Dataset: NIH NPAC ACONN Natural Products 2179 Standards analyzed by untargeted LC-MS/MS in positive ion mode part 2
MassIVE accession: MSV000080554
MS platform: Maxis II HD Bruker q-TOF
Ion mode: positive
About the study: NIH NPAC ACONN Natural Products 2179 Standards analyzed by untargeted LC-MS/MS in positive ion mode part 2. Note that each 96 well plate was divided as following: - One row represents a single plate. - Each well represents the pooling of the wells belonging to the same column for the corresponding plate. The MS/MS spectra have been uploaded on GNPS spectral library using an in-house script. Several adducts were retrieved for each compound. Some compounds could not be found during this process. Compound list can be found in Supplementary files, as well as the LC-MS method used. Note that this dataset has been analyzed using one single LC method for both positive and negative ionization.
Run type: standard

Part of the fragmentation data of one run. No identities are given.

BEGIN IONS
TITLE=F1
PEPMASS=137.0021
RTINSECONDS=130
95.009 999
86.993 855
95.999 511
104.015 334
86.004 283
77.986 202
116.003 69
125.010 68
97.005 66
107.000 62
87.995 45
END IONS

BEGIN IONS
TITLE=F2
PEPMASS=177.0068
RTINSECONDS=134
95.009 999
104.014 546
96.007 286
116.006 274
86.003 258
117.004 175
87.000 163
125.011 161
105.012 152
87.996 140
97.005 117
147.006 116
126.009 106
117.998 54
108.996 42
76.997 41
77.986 40
END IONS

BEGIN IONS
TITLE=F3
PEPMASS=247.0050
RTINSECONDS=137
159.007 999
186.928 739
187.001 652
171.904 396
143.011 340
90.904 307
153.896 304
143.985 274
168.991 228
168.918 220
204.937 160
140.996 151
125.002 142
189.915 137
108.914 112
125.972 82
185.000 61
118.912 58
141.018 51
109.980 48
186.889 41
179.039 40
END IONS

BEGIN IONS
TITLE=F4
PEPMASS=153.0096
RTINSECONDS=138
97.007 999
140.980 328
110.019 314
78.996 261
141.017 260
123.008 142
79.017 139
104.995 136
109.010 124
118.017 111
141.988 103
132.006 98
139.000 88
108.990 87
88.993 80
90.949 77
143.973 74
74.934 71
106.974 69
125.968 59
90.978 57
104.965 55
101.014 47
138.950 41
END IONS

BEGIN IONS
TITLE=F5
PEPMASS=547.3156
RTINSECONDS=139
274.181 999
547.319 739
219.130 209
490.265 167
275.185 122
154.987 85
217.121 74
204.105 61
218.122 52
151.076 51
286.148 43
193.096 43
201.107 40
END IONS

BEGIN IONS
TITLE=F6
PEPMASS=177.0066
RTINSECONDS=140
95.009 999
104.014 398
96.006 343
86.003 141
97.005 129
105.013 125
116.006 124
117.003 117
86.996 115
146.009 89
76.997 87
125.012 83
126.008 81
147.004 76
118.001 56
107.002 54
END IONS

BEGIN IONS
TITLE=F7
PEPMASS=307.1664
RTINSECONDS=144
189.092 999
151.076 678
230.122 537
177.094 532
201.088 488
184.079 442
158.074 429
122.096 427
203.106 416
191.107 389
169.099 359
146.073 351
244.146 349
215.103 347
219.105 346
206.083 312
144.059 299
216.104 284
200.082 273
243.134 273
188.965 261
170.957 258
152.946 257
246.152 256
174.096 253
247.102 253
212.112 252
165.086 230
94.065 219
199.097 214
180.082 195
163.074 184
248.129 183
232.096 176
217.099 175
216.133 173
END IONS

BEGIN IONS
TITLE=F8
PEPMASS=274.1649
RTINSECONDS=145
274.165 999
228.162 152
256.157 117
136.076 115
110.059 63
186.079 62
180.142 55
142.124 54
82.065 52
198.145 51
151.001 51
97.007 50
246.166 48
195.951 47
128.073 41
157.015 40
108.083 39
244.741 37
200.127 37
135.119 36
134.923 36
258.099 35
168.134 33
196.051 33
182.156 32
153.940 32
90.056 31
185.001 31
137.087 31
218.102 30
226.149 29
165.924 29
200.163 29
124.995 29
86.059 28
170.118 27
END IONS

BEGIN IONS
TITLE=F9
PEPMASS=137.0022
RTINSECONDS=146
95.999 999
95.009 956
86.992 782
104.015 737
86.003 437
116.006 211
77.985 210
107.001 84
77.001 79
90.000 78
109.988 71
100.940 71
120.964 71
97.004 67
89.941 50
83.972 47
108.995 47
125.007 46
88.001 44
80.024 44
END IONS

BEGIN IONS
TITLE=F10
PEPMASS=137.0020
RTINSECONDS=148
95.009 999
95.999 849
86.993 702
104.015 573
77.987 329
116.005 223
86.002 203
125.011 169
87.997 108
97.006 106
120.964 62
118.994 52
76.996 52
80.005 51
111.001 45
118.925 43
95.110 43
78.991 41
END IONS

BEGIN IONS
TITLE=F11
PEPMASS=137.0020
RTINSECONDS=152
86.993 999
95.009 894
86.003 533
104.014 488
95.998 460
77.987 344
116.006 164
97.008 155
125.011 113
105.008 103
87.998 71
86.954 67
98.001 64
102.954 64
107.983 61
116.997 56
94.958 44
END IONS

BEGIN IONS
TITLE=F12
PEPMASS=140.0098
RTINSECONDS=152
97.006 999
99.003 385
124.965 354
78.996 300
115.015 126
131.996 88
118.974 79
101.994 75
87.967 65
79.022 58
91.969 57
110.007 53
END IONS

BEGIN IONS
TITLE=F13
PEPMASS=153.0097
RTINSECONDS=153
97.007 999
140.980 697
101.014 692
78.994 613
141.017 465
118.016 455
110.019 395
138.999 366
104.996 295
74.930 270
123.010 252
120.994 171
70.937 136
122.993 131
132.013 130
108.990 130
122.972 113
72.935 100
108.964 99
127.001 70
118.990 50
END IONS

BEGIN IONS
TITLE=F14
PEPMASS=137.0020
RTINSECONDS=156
95.010 999
95.999 706
86.993 704
104.015 514
86.003 210
77.986 200
99.007 60
107.991 58
80.013 54
76.998 48
116.005 44
END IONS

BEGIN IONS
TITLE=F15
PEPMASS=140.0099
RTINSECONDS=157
97.008 999
99.002 831
122.986 566
79.000 464
80.991 422
124.966 375
125.974 252
79.984 248
90.980 242
96.972 235
131.994 220
109.021 195
110.009 188
122.060 188
91.001 185
109.980 168
107.964 158
106.953 156
117.014 137
134.961 137
79.019 134
122.949 121
126.007 95
END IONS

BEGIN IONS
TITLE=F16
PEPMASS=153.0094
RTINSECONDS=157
97.008 999
123.009 519
141.015 480
140.979 439
141.987 424
78.994 403
74.929 327
104.996 282
109.011 181
132.015 165
150.963 164
110.019 153
108.988 137
124.982 134
118.014 127
106.000 122
139.001 105
101.010 99
115.020 98
100.998 93
142.992 78
90.978 63
140.009 61
116.996 59
106.974 57
87.904 46
102.013 45
END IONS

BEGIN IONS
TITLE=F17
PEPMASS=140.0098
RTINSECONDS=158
97.007 999
99.004 602
124.967 379
78.993 351
118.994 273
125.974 250
125.001 212
88.990 195
119.015 130
96.971 129
120.986 125
117.015 117
120.952 92
109.000 81
122.986 80
129.969 74
106.946 73
END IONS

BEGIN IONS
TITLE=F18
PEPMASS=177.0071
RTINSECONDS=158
95.009 999
104.014 450
96.004 327
86.003 178
105.013 166
116.007 163
86.998 153
118.001 114
97.005 102
117.003 84
147.005 70
87.993 70
125.012 57
77.992 54
126.010 52
76.997 51
107.002 45
94.988 43
125.996 43
127.006 41
END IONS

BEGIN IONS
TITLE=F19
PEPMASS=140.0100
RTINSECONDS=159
99.004 999
97.005 949
78.995 539
124.965 499
88.994 263
119.014 142
96.900 139
101.995 136
90.987 128
106.965 110
93.983 109
120.979 100
80.990 95
124.941 84
119.869 79
120.024 76
104.957 66
109.979 56
108.967 54
117.013 53
76.960 49
END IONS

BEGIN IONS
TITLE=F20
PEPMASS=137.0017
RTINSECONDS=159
95.009 999
95.998 679
86.993 650
104.015 308
86.003 274
77.987 249
116.006 169
125.013 145
76.995 83
97.001 79
107.000 68
90.000 65
87.996 61
102.954 61
118.990 51
107.995 45
78.991 43
END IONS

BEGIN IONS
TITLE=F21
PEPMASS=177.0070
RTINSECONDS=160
95.009 999
104.014 388
86.003 290
96.006 247
86.997 187
117.004 163
116.006 123
147.006 104
97.005 97
105.013 93
126.011 75
108.995 67
87.993 62
76.996 57
125.012 47
END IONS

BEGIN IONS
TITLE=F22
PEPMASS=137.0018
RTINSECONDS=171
95.998 999
86.992 709
95.009 669
104.015 400
86.003 250
77.988 227
97.005 102
76.997 69
102.953 61
79.019 58
74.975 48
108.010 48
116.009 47
120.966 47
87.928 42
END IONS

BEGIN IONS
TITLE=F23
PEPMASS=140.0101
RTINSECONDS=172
99.003 999
124.964 360
97.008 289
119.015 195
125.971 185
117.012 171
127.983 147
106.011 128
78.996 126
98.950 115
127.963 109
126.983 108
93.976 97
132.968 93
97.030 75
125.001 75
118.000 71
118.995 68
80.025 67
123.958 65
96.992 44
END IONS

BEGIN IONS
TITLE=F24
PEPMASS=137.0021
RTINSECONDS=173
86.992 999
95.998 626
95.009 620
104.015 547
86.004 366
77.988 343
116.005 215
76.998 78
97.005 78
125.011 77
87.928 61
87.998 48
101.987 42
END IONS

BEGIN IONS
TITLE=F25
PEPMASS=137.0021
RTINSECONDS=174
95.009 999
86.993 800
95.998 665
104.015 494
86.003 406
77.988 339
116.008 125
87.998 120
94.988 71
76.997 67
125.010 65
105.004 61
102.953 56
97.004 50
107.002 47
80.010 46
106.011 41
END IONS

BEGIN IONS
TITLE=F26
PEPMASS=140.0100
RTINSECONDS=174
99.004 999
78.996 429
124.965 408
108.971 249
97.008 243
97.998 235
108.986 182
109.011 167
102.988 160
115.020 158
127.989 153
125.973 133
110.006 125
90.990 94
80.985 90
79.022 80
END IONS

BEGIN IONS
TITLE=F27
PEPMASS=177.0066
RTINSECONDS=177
95.009 999
104.014 496
96.005 300
86.003 268
86.995 222
105.013 144
147.005 126
116.006 125
117.004 118
118.000 95
125.010 77
76.999 71
97.002 65
126.008 54
108.996 54
77.989 52
146.007 48
END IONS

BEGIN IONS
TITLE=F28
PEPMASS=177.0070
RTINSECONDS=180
95.009 999
104.014 423
96.006 280
86.002 255
116.006 210
125.011 164
86.994 151
117.005 150
97.003 87
118.002 87
87.997 76
126.010 73
105.013 71
108.995 66
147.005 63
106.998 62
76.997 51
END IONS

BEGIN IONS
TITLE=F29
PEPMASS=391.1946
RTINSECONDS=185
313.180 999
185.095 663
211.113 295
197.086 145
79.020 142
145.069 116
314.180 108
267.174 71
171.082 67
154.945 66
199.109 65
171.115 63
142.078 62
249.164 61
183.001 56
331.761 55
186.101 53
159.078 49
330.106 49
169.100 48
159.188 48
192.917 48
275.196 47
183.124 47
331.192 47
174.113 47
190.154 47
76.930 45
121.102 44
172.951 42
139.003 41
END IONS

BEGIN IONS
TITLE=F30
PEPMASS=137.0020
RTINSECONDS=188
95.009 999
86.993 833
95.999 793
104.014 600
77.987 342
86.003 230
116.005 76
87.999 73
97.002 72
74.010 47
102.953 47
125.007 45
END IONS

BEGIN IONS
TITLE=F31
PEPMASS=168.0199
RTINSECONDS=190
108.017 999
101.998 853
100.001 732
138.020 539
109.008 386
101.007 320
100.992 316
111.005 217
110.011 191
90.992 130
120.979 129
111.991 119
88.010 104
87.021 95
131.010 86
133.987 74
72.931 67
91.984 67
93.981 67
140.000 60
92.991 60
86.961 59
137.992 55
137.006 53
90.947 50
108.913 50
97.007 47
104.013 45
104.966 43
116.015 42
88.909 41
END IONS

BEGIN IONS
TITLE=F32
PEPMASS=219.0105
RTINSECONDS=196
159.008 999
143.984 418
219.012 246
140.996 124
144.970 107
130.105 97
79.022 78
200.998 73
158.952 65
200.971 65
203.980 60
140.013 59
181.967 59
164.972 51
99.003 50
110.985 49
179.012 48
122.987 44
134.953 42
186.934 42
END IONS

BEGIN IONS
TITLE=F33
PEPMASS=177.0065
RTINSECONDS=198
95.009 999
104.014 462
96.006 383
116.006 356
86.003 230
117.004 222
97.004 177
126.009 147
125.009 142
86.995 134
108.994 125
105.013 124
87.993 72
76.999 66
77.988 59
118.000 56
147.004 56
91.053 42
108.012 42
146.007 41
END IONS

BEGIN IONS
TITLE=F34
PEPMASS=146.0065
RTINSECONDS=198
95.010 999
86.994 959
86.004 420
104.017 317
95.998 282
77.987 217
134.919 201
96.980 188
76.996 187
116.007 166
108.958 163
72.937 149
95.986 141
90.946 131
100.939 121
137.943 118
136.913 113
87.907 109
81.993 96
91.954 91
74.952 85
107.923 82
109.024 79
97.004 73
103.922 70
116.980 65
126.976 65
119.907 62
110.962 54
116.908 51
121.110 49
END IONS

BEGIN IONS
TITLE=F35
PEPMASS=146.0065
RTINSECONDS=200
95.009 999
104.014 907
86.993 656
116.006 611
125.012 578
72.934 486
77.987 433
86.005 388
88.968 372
134.917 323
95.981 228
135.947 217
138.973 208
90.947 202
87.990 201
96.000 189
107.002 172
108.954 170
117.997 155
116.908 140
138.926 120
89.967 117
136.918 112
118.906 106
95.960 99
137.081 94
129.024 79
85.971 59
119.881 47
END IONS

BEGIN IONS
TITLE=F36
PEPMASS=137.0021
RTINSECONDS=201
95.009 999
86.992 992
95.999 865
104.014 549
77.988 366
86.005 268
116.005 147
87.999 76
97.004 72
125.004 64
89.031 51
76.994 47
109.991 46
105.003 45
81.982 43
END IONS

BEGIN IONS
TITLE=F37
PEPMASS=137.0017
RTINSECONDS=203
95.008 999
95.997 783
104.014 575
86.992 486
86.004 303
77.987 246
116.007 242
125.011 143
87.927 103
97.003 58
120.960 54
END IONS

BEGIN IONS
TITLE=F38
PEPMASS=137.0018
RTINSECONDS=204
86.992 999
95.008 955
95.998 578
104.014 566
86.002 229
116.006 156
97.003 150
77.986 137
76.996 123
74.011 82
125.011 66
98.984 60
108.143 51
120.957 44
89.125 42
87.931 41
80.884 41
END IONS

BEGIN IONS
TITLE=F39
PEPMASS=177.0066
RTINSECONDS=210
95.009 999
104.014 611
96.005 442
86.003 311
116.006 309
86.994 282
105.012 207
117.005 175
97.004 168
147.007 145
125.012 131
126.008 125
87.997 113
76.999 110
108.997 97
118.002 73
77.991 47
108.009 45
146.011 44
138.002 41
END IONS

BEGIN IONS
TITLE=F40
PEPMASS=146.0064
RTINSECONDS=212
95.009 999
86.993 387
86.002 259
95.998 218
136.918 197
116.908 189
90.948 186
77.987 171
116.007 145
72.937 134
135.922 99
85.897 89
88.916 80
89.941 77
106.931 75
134.925 72
108.960 70
141.924 69
134.886 63
89.967 60
89.999 58
104.014 55
88.901 55
119.910 55
128.949 54
71.922 54
120.962 52
92.947 45
118.926 45
70.992 44
END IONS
